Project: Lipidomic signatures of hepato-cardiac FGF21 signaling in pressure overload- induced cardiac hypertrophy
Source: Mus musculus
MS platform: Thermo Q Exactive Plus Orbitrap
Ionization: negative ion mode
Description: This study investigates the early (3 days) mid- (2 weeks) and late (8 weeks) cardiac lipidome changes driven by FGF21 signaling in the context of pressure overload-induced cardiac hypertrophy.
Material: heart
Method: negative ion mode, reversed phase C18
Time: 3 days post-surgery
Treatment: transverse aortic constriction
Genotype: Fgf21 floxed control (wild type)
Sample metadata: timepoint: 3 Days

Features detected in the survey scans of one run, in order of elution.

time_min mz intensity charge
13.28 615.0463 7.7e4 -
13.28 187.9409 7.5e4 -
13.28 591.0284 7.2e4 -
13.28 587.0152 7.2e4 -
13.28 505.3331 6.5e4 -
13.28 541.0312 6.5e4 -
13.29 198.9410 1.9e5 -
13.29 245.0040 9.0e4 -
13.29 333.0187 8.8e4 -
13.31 673.5745 1.8e5 -
13.31 910.6563 1.5e5 1
13.31 1211.7523 1.3e5 1
13.31 200.9392 1.0e5 -
13.31 772.5655 6.6e4 -
13.32 201.8582 2.8e5 -
13.32 774.5823 1.9e5 1
13.32 1235.7512 1.2e5 1
13.32 873.6432 1.0e5 -
13.32 199.8502 7.7e4 -
13.32 243.9530 6.5e4 -
13.34 732.5562 2.6e5 1
13.34 712.5663 2.4e5 1
13.34 212.9102 2.3e5 -
13.34 851.4745 1.4e5 -
13.34 802.4714 1.3e5 -
13.34 198.8636 1.2e5 -
13.34 215.8453 9.6e4 -
13.34 259.9010 9.5e4 -
13.34 342.8558 8.6e4 -
13.34 219.8323 7.7e4 -
13.35 230.9878 7.8e4 -
13.35 202.8564 7.0e4 -
13.36 880.6055 7.8e4 -
13.37 928.6207 1.9e5 -
13.37 953.5221 7.7e4 -
13.39 960.6461 2.8e5 -
13.39 868.6449 2.3e5 1
13.39 872.6397 2.2e5 -
13.39 676.5893 2.1e5 1
13.39 877.4905 2.1e5 -
13.39 718.5616 1.8e5 -
13.39 640.5452 1.7e5 -
13.39 876.4919 1.1e5 -
13.39 784.5879 1.0e5 -
13.39 796.5491 8.5e4 -
13.39 190.8874 7.1e4 -
13.39 629.0253 6.9e4 -
13.39 418.9966 6.4e4 -
13.41 796.5875 3.2e5 -
13.41 819.6613 2.9e5 1
13.41 828.4868 2.2e5 1
13.41 894.6611 1.6e5 -
13.41 513.0193 7.5e4 -
13.42 960.6705 2.9e5 1
13.42 762.6027 2.0e5 1
13.42 927.5064 1.7e5 -
13.42 583.5336 6.6e4 -
13.43 847.6480 3.2e5 -
13.43 874.6660 2.6e5 1
13.43 1005.6069 2.6e5 -
13.43 925.6632 2.4e5 -
13.43 633.5584 1.8e5 -
13.43 231.0048 6.9e4 -
13.45 704.5611 2.8e5 -
13.45 808.5865 2.1e5 -
13.45 830.6091 1.4e5 -
13.45 682.5995 1.1e5 -
13.45 905.5205 7.1e4 -
13.47 785.5910 8.6e4 -
13.48 481.0130 9.0e4 -
13.48 315.0079 8.7e4 -
13.48 545.0430 6.5e4 -
13.50 863.6870 3.2e5 1
13.50 515.0518 8.2e4 -
13.50 285.0170 7.7e4 -
13.50 451.0030 7.1e4 -
13.50 595.0229 6.9e4 -
13.50 653.0450 6.8e4 -
13.52 631.0415 7.8e4 -
13.52 413.0061 7.6e4 -
13.52 541.0313 7.1e4 -
13.52 547.0585 6.8e4 -
13.53 686.5769 1.4e5 -
13.53 212.9973 9.9e4 -
13.53 423.0082 9.5e4 -
13.53 525.0192 7.0e4 -
13.53 453.0185 6.4e4 -
13.54 883.6926 1.8e5 1
13.54 419.0331 1.0e5 -
13.54 162.9976 9.7e4 -
13.54 245.0041 8.7e4 -
13.54 238.9946 7.7e4 -
13.54 505.0119 7.6e4 -
13.54 627.0289 7.1e4 -
13.55 903.5073 1.8e5 1
13.55 854.5027 1.3e5 -
13.55 513.0188 7.7e4 -
13.55 274.9961 7.1e4 -
13.57 816.5934 2.8e5 1
13.57 769.6238 2.1e5 1
13.57 888.6625 9.5e4 -
13.57 276.9917 9.4e4 -
13.57 647.0526 6.5e4 -
13.57 469.0296 1.2e5 -
13.57 1009.5697 7.4e4 -
13.57 679.0588 6.6e4 -
13.59 743.6086 2.1e5 1
13.59 870.6248 1.2e5 1
13.59 369.0362 9.2e4 -
13.59 187.0966 7.6e4 -
13.60 273.0171 1.4e5 -
13.60 332.9986 8.4e4 -
13.60 1213.7677 8.2e4 1
13.60 445.0122 7.0e4 -
13.60 245.0033 6.4e4 -
13.60 363.0096 6.4e4 -
13.62 383.0156 1.0e5 -
13.62 397.0309 9.0e4 -
13.62 295.0015 8.6e4 -
13.62 485.0249 8.1e4 -
13.62 803.6296 7.6e4 -
13.62 597.0556 7.6e4 -
13.62 397.0113 7.2e4 -
13.62 307.0023 6.9e4 -
13.62 173.0808 6.5e4 -
13.63 692.4936 3.0e5 -
13.63 592.5695 2.7e5 -
13.63 750.5569 2.3e5 -
13.63 845.6121 2.0e5 -
13.63 910.6556 1.9e5 1
13.63 936.6716 1.5e5 1
13.63 782.6094 1.3e5 -
13.63 433.0121 1.2e5 -
13.63 206.9880 9.9e4 -
13.63 557.0256 8.2e4 -
13.63 284.9972 7.3e4 -
13.63 673.0317 7.1e4 -
13.63 187.1060 6.8e4 -
13.63 491.0340 6.4e4 -
13.65 622.5786 1.3e5 -
13.65 437.0234 1.1e5 -
13.65 200.1185 1.1e5 -
13.65 830.6099 9.4e4 -
13.65 499.0209 7.7e4 -
13.65 739.0609 6.6e4 -
13.65 633.0376 6.4e4 -
13.66 871.6639 2.8e5 1
13.66 844.6445 1.8e5 -
13.66 921.5172 1.8e5 1
13.66 670.6005 1.6e5 -
13.66 872.5123 1.4e5 -
13.66 833.6127 9.3e4 -
13.66 1072.7388 9.0e4 1
13.66 840.5745 8.2e4 -
13.66 245.0041 7.7e4 -
13.66 185.0022 7.2e4 -
13.66 421.0122 6.7e4 -
13.66 174.9977 6.5e4 -
13.66 659.0362 6.5e4 -
13.68 726.5816 1.7e5 -
13.68 218.9881 1.5e5 -
13.68 308.9982 1.1e5 -
13.68 204.9887 1.0e5 -
13.68 716.5613 8.3e4 -
13.68 298.9964 6.9e4 -
13.69 818.6296 2.8e5 1
13.69 1098.7547 7.6e4 -
13.69 894.6242 6.3e4 -
13.71 912.6717 2.6e5 -
13.71 758.5954 2.5e5 -
13.71 742.5770 1.1e5 1
13.72 156.9798 3.1e5 -
13.72 618.5755 2.7e5 -
13.72 686.5771 2.3e5 -
13.72 718.5095 2.1e5 1
13.72 618.5866 1.9e5 -
13.72 252.9906 8.0e4 -
13.72 435.0080 6.7e4 -
13.74 230.9884 1.0e5 -
13.74 455.0142 9.8e4 -
13.74 495.0287 9.2e4 -
13.74 224.9952 7.9e4 -
13.74 467.0142 7.6e4 -
13.74 445.0321 7.5e4 -
13.74 224.9980 7.2e4 -
13.74 289.0119 7.2e4 -
13.74 543.0278 6.9e4 -
13.74 215.0919 6.5e4 -
13.74 253.0105 6.4e4 -
13.75 201.8582 2.0e5 -
13.75 305.0233 1.2e5 -
13.75 245.0043 8.4e4 -
13.75 539.0350 7.8e4 -
13.75 180.9908 7.2e4 -
13.75 727.5851 6.6e4 -
13.75 481.0301 6.4e4 -
13.75 625.0315 6.4e4 -
13.76 258.9009 2.9e5 1
13.76 907.6949 1.5e5 1
13.76 1004.7278 1.4e5 -
13.76 948.6718 7.5e4 -
13.76 215.8454 7.1e4 -
13.77 212.9972 9.4e4 -
13.79 241.0103 1.7e5 -
13.79 242.1761 8.5e4 -
13.79 319.0027 8.5e4 -
13.81 913.6639 3.2e5 1
13.81 862.6663 3.2e5 1
13.81 785.6454 3.1e5 1
13.81 785.6582 2.2e5 1
13.81 209.0037 1.1e5 -
13.81 825.6227 1.1e5 -
13.81 611.5650 6.9e4 -
13.82 993.6077 3.1e5 -
13.82 1024.7396 1.0e5 1
13.82 677.5462 7.1e4 -
13.82 665.0439 6.4e4 -
13.84 848.6396 1.2e5 1
13.85 669.5799 2.0e5 -
13.85 874.6556 1.8e5 1
13.85 236.9954 8.5e4 -
13.85 365.0050 6.7e4 -
13.86 695.5048 1.8e5 1
13.86 291.0077 1.6e5 -
13.86 754.5660 1.3e5 -
13.86 1189.7674 7.4e4 1
13.86 1050.7552 7.1e4 -
13.88 860.6186 2.1e5 1
13.88 201.9400 1.8e5 -
13.88 1056.7440 8.8e4 1
13.89 206.9720 1.3e5 -
13.89 358.9956 8.9e4 -
13.89 212.9971 8.2e4 -
13.89 221.0242 6.5e4 -
13.90 1180.7961 2.2e5 1
13.90 858.6249 9.1e4 1
13.90 727.6222 8.3e4 -
13.93 695.5957 1.4e5 -
13.94 245.8947 1.2e5 -
13.96 642.5610 3.0e5 1
13.96 786.6034 2.4e5 1
13.96 220.8869 2.3e5 -
13.96 720.5772 1.7e5 -
13.96 244.8971 1.5e5 -
13.96 760.5879 7.7e4 -
13.96 764.5726 7.3e4 -
13.97 808.6245 2.0e5 1
13.97 1055.7342 1.4e5 -
13.97 217.8777 1.2e5 -
13.97 256.9065 9.1e4 -
13.97 192.8555 7.1e4 -
13.97 856.5178 6.5e4 -
13.98 259.9012 1.7e5 -
13.98 701.6062 1.2e5 -
13.98 340.9411 8.6e4 -
13.98 905.5223 6.6e4 -
13.99 202.8564 1.6e5 -
13.99 824.6200 1.4e5 -
13.99 243.9530 1.4e5 -
13.99 219.8323 1.2e5 -
13.99 401.8815 1.1e5 -
13.99 161.9125 8.7e4 -
14.01 988.6783 3.1e5 1
14.01 704.6212 2.9e5 1
14.01 782.6086 1.8e5 -
14.01 893.6683 1.8e5 -
14.01 199.8503 1.7e5 -
14.01 832.6255 1.3e5 1
14.01 385.0113 8.1e4 -
14.02 846.6606 2.7e5 1
14.02 215.8454 1.4e5 -
14.03 900.6717 1.3e5 1
14.03 790.5882 1.1e5 -
14.03 212.9974 7.4e4 -
14.03 531.0270 6.4e4 -
14.05 836.6188 3.0e5 1
14.05 198.8636 3.0e5 -
14.05 806.6089 2.6e5 1
14.05 962.6878 2.3e5 1
14.05 746.5931 2.3e5 1
14.05 1018.7433 1.5e5 1
14.05 670.5730 1.2e5 -
14.05 190.8584 1.0e5 -
14.05 691.5682 8.7e4 1
14.05 277.8750 7.3e4 -
14.06 848.6965 2.3e5 1
14.08 192.9885 1.2e5 -
14.08 732.5936 1.0e5 -
14.08 449.0237 7.3e4 -
14.09 1100.7705 2.7e5 1
14.09 231.9314 1.8e5 -
14.09 337.0300 1.1e5 -
14.11 799.6616 2.9e5 1
14.11 626.5488 8.1e4 -
14.11 221.0038 7.5e4 -
14.12 1007.6236 3.2e5 -
14.12 862.6557 2.8e5 1
14.12 799.6723 2.4e5 1
14.12 1000.7390 2.1e5 1
14.12 565.0489 8.5e4 -
14.12 569.0244 8.2e4 -
14.12 677.5461 7.5e4 -
14.12 611.5649 7.4e4 -
14.12 589.0321 6.6e4 -
14.13 808.6247 1.7e5 1
14.13 340.8602 1.1e5 -
14.13 152.9958 9.4e4 -
14.13 575.0530 7.9e4 -
14.13 619.0216 6.9e4 -
14.13 467.0341 6.6e4 -
14.13 577.0494 6.4e4 -
14.13 413.0262 6.4e4 -
14.13 521.0446 6.3e4 -
14.15 714.6091 1.4e5 -
14.15 373.0111 1.3e5 -
14.15 828.5865 9.8e4 -
14.15 212.9972 9.2e4 -
14.16 872.6400 2.2e5 -
14.16 1026.7549 1.7e5 1
14.16 783.6114 1.0e5 -
14.16 654.6057 7.9e4 -
14.16 781.6153 7.4e4 -
14.18 159.8927 7.2e4 -
14.19 204.9396 2.8e5 -
14.19 206.9418 1.2e5 -
14.19 873.6435 1.2e5 -
14.20 771.6399 1.4e5 1
14.20 1033.7489 1.2e5 1
14.20 212.9973 9.8e4 -
14.20 537.0179 7.0e4 -
14.21 670.5824 1.5e5 -
14.21 804.6037 1.5e5 -
14.21 341.0045 1.5e5 -
14.21 479.0340 8.6e4 -
14.22 1076.7698 1.6e5 1
14.22 938.6870 1.4e5 1
14.22 812.6084 1.4e5 1
14.22 774.6028 1.0e5 -
14.22 561.0373 8.9e4 -
14.22 303.0077 8.4e4 -
14.22 268.9859 7.7e4 -
14.22 627.0291 7.0e4 -
14.22 421.0122 6.4e4 -
14.24 160.9726 2.4e5 -
14.24 351.0092 1.4e5 -
14.24 223.0194 9.9e4 -
14.24 245.0040 9.5e4 -
14.24 533.0425 8.7e4 -
14.24 435.0275 8.5e4 -
14.24 597.0191 7.5e4 -
14.24 348.9936 7.4e4 -
14.24 433.0486 7.3e4 -
14.24 207.0043 7.0e4 -
14.24 208.9836 6.6e4 -
14.25 778.5883 3.2e5 1
14.25 620.6013 3.1e5 -
14.25 620.5907 3.0e5 1
14.25 226.9945 1.6e5 -
14.25 200.9973 1.3e5 -
14.25 784.6233 1.1e5 -
14.25 371.0153 9.7e4 -
14.25 487.0206 9.5e4 -
14.25 403.0020 7.9e4 -
14.25 307.0027 7.6e4 -
14.25 611.0346 7.4e4 -
14.25 573.0375 7.3e4 -
14.25 399.0099 6.9e4 -
14.25 297.0171 6.8e4 -
14.25 541.0312 6.7e4 -
14.25 493.0500 6.5e4 -
14.25 549.0378 6.4e4 -
14.27 873.6799 2.8e5 1
14.27 846.6603 2.7e5 1
14.27 1052.7704 2.5e5 1
14.27 650.6101 2.1e5 -
14.27 218.9881 1.4e5 -
14.27 320.9983 9.8e4 -
14.27 271.0013 8.5e4 -
14.27 335.0143 7.7e4 -
14.27 305.0033 7.6e4 -
14.27 481.0300 7.3e4 -
14.27 577.0321 7.2e4 -
14.27 431.0163 6.6e4 -
14.29 718.6364 1.3e5 -
14.29 180.9884 1.2e5 -
14.29 353.0248 7.8e4 -
14.29 178.9768 7.8e4 -
14.29 244.9853 7.4e4 -
14.29 471.0088 7.0e4 -
14.29 629.0253 6.9e4 -
14.32 876.6506 1.3e5 1
14.33 714.6087 1.9e5 1
14.33 212.9974 6.8e4 -
14.34 761.6117 1.4e5 -
14.34 684.5881 1.4e5 1
14.34 711.6178 1.3e5 -
14.34 804.6044 1.1e5 1
14.35 670.5827 1.1e5 -
14.35 336.9937 9.0e4 -
14.36 862.7124 2.7e5 1
